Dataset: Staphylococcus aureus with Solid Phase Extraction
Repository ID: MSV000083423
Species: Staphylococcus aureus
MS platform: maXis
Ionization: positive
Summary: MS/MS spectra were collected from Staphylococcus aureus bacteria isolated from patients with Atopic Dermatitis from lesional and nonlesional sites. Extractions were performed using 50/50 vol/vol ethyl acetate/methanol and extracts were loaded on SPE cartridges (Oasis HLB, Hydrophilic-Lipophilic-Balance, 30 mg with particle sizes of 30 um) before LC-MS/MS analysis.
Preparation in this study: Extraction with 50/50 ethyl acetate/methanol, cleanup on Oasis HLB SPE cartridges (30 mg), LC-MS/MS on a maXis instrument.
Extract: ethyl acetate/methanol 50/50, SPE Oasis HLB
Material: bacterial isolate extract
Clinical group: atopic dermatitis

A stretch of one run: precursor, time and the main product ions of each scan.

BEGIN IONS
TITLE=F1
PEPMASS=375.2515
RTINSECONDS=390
183.1020 19
328.1844 5
353.1838 10
360.1308 6
371.2087 8
373.1752 10
375.2518 100
END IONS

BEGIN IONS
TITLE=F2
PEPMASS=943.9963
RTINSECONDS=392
226.9549 23
247.0822 24
289.0134 21
326.2270 18
357.0551 17
486.7502 14
564.8383 16
579.5664 18
610.0323 18
617.0469 25
755.3807 16
806.0588 17
909.4465 21
943.9979 100
END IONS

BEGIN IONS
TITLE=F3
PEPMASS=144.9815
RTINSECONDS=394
103.9424 12
103.9568 14
114.9577 18
121.9662 100
122.0152 17
122.0823 5
122.9656 21
123.9335 16
123.9669 17
131.9694 27
144.9792 72
END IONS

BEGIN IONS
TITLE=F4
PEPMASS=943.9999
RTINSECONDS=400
189.0875 20
245.1049 25
264.9605 25
268.8921 19
312.0168 23
413.3663 20
482.1670 24
509.2223 20
557.3906 19
565.0945 18
865.1004 24
869.1891 23
940.4796 18
944.0119 100
END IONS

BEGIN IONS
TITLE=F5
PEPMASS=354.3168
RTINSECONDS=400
113.0788 17
117.0720 26
125.1196 17
195.2065 17
258.8446 20
288.9214 33
293.2208 23
301.2428 17
313.2903 38
331.2731 25
331.3047 100
332.3022 24
349.2809 14
354.3180 82
END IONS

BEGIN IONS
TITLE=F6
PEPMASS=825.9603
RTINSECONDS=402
227.9084 14
229.9021 15
245.8454 24
313.9054 17
358.9115 13
409.2069 13
439.3116 17
467.8823 17
521.3593 15
565.9675 18
627.2917 15
711.9586 13
801.9178 14
825.9602 100
END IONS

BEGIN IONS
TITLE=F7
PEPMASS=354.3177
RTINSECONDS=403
99.0623 13
113.0779 13
118.1251 15
166.9353 5
230.1368 38
257.2386 11
313.2933 32
328.8905 14
331.3018 65
332.3033 50
332.7260 10
351.3147 14
354.3161 100
END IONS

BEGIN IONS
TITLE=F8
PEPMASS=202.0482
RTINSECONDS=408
140.5312 28
180.0129 21
202.0484 100
END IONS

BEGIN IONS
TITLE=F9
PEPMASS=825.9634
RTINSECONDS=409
198.9716 21
245.8963 30
251.8834 15
271.9228 20
286.1559 18
286.8840 26
318.9936 15
351.0709 20
408.2710 20
441.9959 18
551.5062 17
583.9323 20
747.0007 16
825.9752 100
END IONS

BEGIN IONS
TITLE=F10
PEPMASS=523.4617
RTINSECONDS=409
111.1192 21
205.0806 29
215.0382 23
247.9364 18
254.0469 18
270.3177 28
300.0616 15
312.3309 19
317.9020 14
373.2627 24
400.7599 21
486.3611 15
521.5737 15
523.4635 100
END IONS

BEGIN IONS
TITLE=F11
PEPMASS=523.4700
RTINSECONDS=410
82.9464 17
113.0572 15
270.3172 11
271.0608 18
298.3465 36
299.3523 12
320.9163 12
391.2348 12
457.2001 22
505.0364 13
509.2658 12
516.6866 14
521.1982 13
523.4716 100
END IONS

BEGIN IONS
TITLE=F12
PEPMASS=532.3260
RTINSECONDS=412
102.0902 20
216.1228 4
247.2414 6
311.2922 37
312.1901 3
312.2926 17
408.3391 11
409.3316 5
449.1846 2
467.1350 5
474.1153 4
487.9940 6
532.3264 100
END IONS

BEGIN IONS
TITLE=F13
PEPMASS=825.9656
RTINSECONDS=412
219.1336 13
225.2309 11
251.2451 11
254.9191 19
259.8897 13
311.2978 16
391.9143 13
451.9167 12
471.9253 13
693.9308 11
712.9805 14
822.0142 15
823.7927 12
825.9674 100
END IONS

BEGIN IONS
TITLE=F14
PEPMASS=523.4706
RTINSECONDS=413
123.0835 7
189.0080 19
228.1613 7
258.2339 23
268.3033 12
298.3471 13
326.9178 16
498.8787 16
508.2784 20
523.4652 100
END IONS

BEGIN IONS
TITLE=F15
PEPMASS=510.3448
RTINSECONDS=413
117.0906 6
133.9855 6
164.1295 16
181.0847 6
244.0576 8
244.0805 10
246.0832 6
311.2950 100
312.2573 5
312.2908 13
369.2892 5
430.3908 6
496.3242 5
510.3459 52
END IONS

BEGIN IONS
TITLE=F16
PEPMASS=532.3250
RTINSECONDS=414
102.0887 37
200.8595 16
205.0728 28
293.1078 17
311.2341 17
311.2880 100
312.2946 61
369.2962 32
394.1779 33
402.1466 16
408.3518 21
470.1489 20
471.2267 18
500.2148 12
END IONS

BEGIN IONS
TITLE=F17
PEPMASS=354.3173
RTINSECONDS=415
93.0344 8
97.0457 7
99.0600 7
111.0562 13
115.0352 6
117.0701 8
246.0648 15
295.2086 12
311.8808 6
313.2816 15
314.2897 6
331.3028 100
332.3097 21
END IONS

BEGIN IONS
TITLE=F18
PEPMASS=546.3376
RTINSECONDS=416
212.9093 14
229.9741 15
263.0459 59
264.0465 17
319.1111 47
320.1015 15
333.2515 15
375.0863 16
375.1740 100
431.2343 42
432.2381 14
487.2926 93
488.2947 48
508.9861 18
END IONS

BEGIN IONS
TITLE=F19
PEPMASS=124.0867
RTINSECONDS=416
105.9497 10
124.0840 100
END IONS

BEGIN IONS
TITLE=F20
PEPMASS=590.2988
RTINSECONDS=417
304.0738 9
311.2918 100
312.2720 10
312.2965 16
313.3104 13
375.1737 7
497.3173 8
510.3491 29
511.3482 10
531.1651 8
531.2561 63
532.2631 11
588.2940 11
590.2991 41
END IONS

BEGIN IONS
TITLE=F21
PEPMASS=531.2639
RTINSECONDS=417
257.2117 15
263.0299 17
263.0591 10
311.2916 11
319.1043 20
320.0877 10
327.2259 15
342.9310 17
369.3015 13
375.1719 11
378.1750 20
466.2487 9
487.3178 9
531.2618 100
END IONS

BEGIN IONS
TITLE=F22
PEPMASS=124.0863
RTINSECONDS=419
115.9681 12
124.0876 100
END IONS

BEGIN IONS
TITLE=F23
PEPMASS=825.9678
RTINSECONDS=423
125.0910 9
193.0892 9
198.9762 13
221.9564 11
234.0844 8
266.8755 9
299.9454 9
334.8723 12
358.8593 8
358.8988 9
524.9540 12
581.9327 8
583.9096 12
825.9688 100
END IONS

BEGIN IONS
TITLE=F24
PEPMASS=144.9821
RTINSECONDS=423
103.9521 11
105.9553 6
117.9731 5
121.9663 87
122.9765 9
131.9654 6
144.9799 100
END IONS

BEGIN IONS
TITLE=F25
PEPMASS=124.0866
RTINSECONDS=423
113.9657 7
124.0857 100
END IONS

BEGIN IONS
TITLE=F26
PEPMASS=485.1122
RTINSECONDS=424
225.0525 18
284.0446 13
299.0807 21
302.9217 13
311.1240 13
318.2888 14
345.9525 16
351.6992 17
375.1766 19
399.1901 16
445.2407 21
482.3077 12
483.3472 11
485.1094 100
END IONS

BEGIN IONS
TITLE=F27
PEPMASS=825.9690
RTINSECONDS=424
153.0349 13
198.9867 13
245.8929 34
247.8740 14
248.9957 14
300.9346 12
337.8986 13
353.1532 14
357.8834 19
504.0481 12
581.9438 24
693.9625 40
823.5350 16
825.9763 100
END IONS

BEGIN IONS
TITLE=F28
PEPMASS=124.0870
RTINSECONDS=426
123.0742 8
123.9673 17
124.0364 11
124.0895 100
END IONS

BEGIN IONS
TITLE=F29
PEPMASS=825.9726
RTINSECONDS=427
226.0884 19
246.9916 18
253.8427 23
337.8902 19
358.8952 25
411.9555 18
520.8921 18
581.9351 20
693.9382 22
763.3126 22
767.4968 38
779.5654 18
790.0013 30
825.9606 100
END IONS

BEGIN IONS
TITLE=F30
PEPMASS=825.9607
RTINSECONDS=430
166.0853 15
191.9622 16
201.1173 20
216.9908 16
247.8840 16
249.1273 21
263.9026 52
299.2539 17
346.9753 17
415.1846 16
523.4525 16
693.9465 33
823.5502 23
825.9716 100
END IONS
